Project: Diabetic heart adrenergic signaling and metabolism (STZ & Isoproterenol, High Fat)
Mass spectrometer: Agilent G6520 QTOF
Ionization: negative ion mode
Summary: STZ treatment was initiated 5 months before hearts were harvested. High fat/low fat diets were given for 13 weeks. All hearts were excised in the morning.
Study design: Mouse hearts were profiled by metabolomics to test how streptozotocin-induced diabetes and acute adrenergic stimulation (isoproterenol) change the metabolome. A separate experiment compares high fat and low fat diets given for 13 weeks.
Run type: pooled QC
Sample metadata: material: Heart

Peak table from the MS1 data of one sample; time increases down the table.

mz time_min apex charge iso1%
443.113 33.16 1.8e3 - -
198.945 33.20 1.0e3 - -
232.912 33.21 9.4e2 - -
890.535 33.25 1.1e3 - -
912.536 33.28 8.6e2 - -
789.511 33.30 1.1e3 - -
938.969 33.33 8.6e2 - -
817.570 33.36 9.9e2 - -
422.214 33.36 8.9e2 - -
247.033 33.38 1.2e3 - -
285.088 33.38 9.2e2 - -
794.544 33.40 1.3e3 - -
248.960 33.40 1.0e3 - -
465.111 33.40 1.0e3 - -
874.507 33.46 1.2e3 - -
703.470 33.48 1.1e3 - -
874.519 33.48 1.1e3 - -
176.034 33.50 1.4e3 - -
850.484 33.51 1.5e3 1 52
873.566 33.53 1.6e3 - -
289.046 33.53 1.1e3 - -
818.602 33.55 1.0e3 - -
211.069 33.60 1.6e3 - -
817.593 33.63 1.2e3 - -
233.032 33.63 1.0e3 - -
120.031 33.63 8.7e2 - -
146.021 33.64 1.1e3 - -
329.237 33.64 9.6e2 - -
890.522 33.68 8.8e2 - -
702.475 33.68 8.5e2 - -
897.575 33.74 1.7e3 - -
422.211 33.74 9.1e2 - -
247.034 33.76 1.4e3 - -
818.519 33.78 1.5e3 - -
890.528 33.78 8.6e2 - -
817.578 33.81 1.2e3 - -
233.031 33.83 9.7e2 - -
895.592 33.86 1.3e3 - -
938.965 33.88 8.8e2 - -
331.251 33.91 1.3e3 - -
885.526 33.94 8.9e2 - -
794.548 33.98 1.2e3 1 64
820.571 33.99 1.2e3 - -
874.503 33.99 1.2e3 - -
271.087 34.03 9.5e2 - -
786.496 34.04 8.9e2 1 59
871.568 34.06 1.7e3 - -
818.519 34.09 1.7e3 - -
762.489 34.09 1.3e3 - -
818.603 34.09 9.6e2 - -
794.550 34.11 1.2e3 - -
325.015 34.11 8.9e2 - -
465.111 34.14 1.1e3 - -
233.034 34.16 9.5e2 - -
232.989 34.18 9.8e2 - -
636.187 34.18 9.0e2 - -
331.253 34.23 1.3e3 - -
818.523 34.26 1.4e3 - -
247.033 34.29 1.3e3 - -
789.506 34.29 1.0e3 - -
465.113 34.31 9.3e2 - -
603.938 34.31 8.4e2 - -
329.237 34.37 1.4e3 - -
120.030 34.39 9.6e2 - -
657.536 34.46 1.0e3 1 34
837.523 34.47 1.4e3 - -
248.961 34.49 1.3e3 - -
794.540 34.49 1.3e3 - -
422.212 34.51 8.4e2 - -
136.882 34.54 9.4e2 - -
280.972 34.56 8.4e2 - -
256.221 34.64 8.4e2 - -
247.032 34.66 1.2e3 - -
817.579 34.77 1.1e3 - -
698.506 34.86 1.1e3 - -
465.110 34.91 1.1e3 - -
